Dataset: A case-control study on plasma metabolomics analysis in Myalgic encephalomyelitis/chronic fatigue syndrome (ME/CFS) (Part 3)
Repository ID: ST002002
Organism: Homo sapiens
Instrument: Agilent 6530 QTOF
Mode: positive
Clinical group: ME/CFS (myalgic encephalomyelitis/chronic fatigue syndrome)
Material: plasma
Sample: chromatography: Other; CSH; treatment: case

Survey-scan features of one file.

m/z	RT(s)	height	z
602.299	89	5.5e3	-
962.179	89	5.4e3	-
139.120	89	4.6e3	-
532.902	89	4.0e3	-
998.153	89	3.6e3	1
196.127	89	2.9e3	-
127.082	89	2.4e3	-
964.176	89	2.2e3	-
555.390	90	6.5e3	-
1118.535	90	4.8e3	-
576.280	90	4.2e3	-
1117.535	90	2.7e3	-
146.153	90	2.6e3	-
500.338	90	2.4e3	-
582.295	90	2.4e3	-
679.162	90	6.1e3	1
810.602	90	4.6e3	-
1081.562	90	2.8e3	-
683.162	90	2.8e3	-
478.327	91	3.7e3	-
167.103	91	3.2e3	-
520.880	91	2.7e3	-
454.292	91	2.3e3	-
272.267	91	3.0e3	-
162.118	92	4.4e3	-
205.188	92	3.9e3	-
621.202	92	2.8e3	-
222.113	92	2.8e3	-
623.205	92	2.5e3	-
139.120	92	5.2e3	-
562.950	92	3.8e3	-
228.110	92	3.4e3	-
551.928	92	2.3e3	-
276.200	93	3.5e3	-
338.091	93	3.3e3	-
305.247	93	3.8e3	-
228.205	93	2.8e3	-
380.284	93	2.7e3	-
157.114	93	2.2e3	-
226.210	94	5.7e3	-
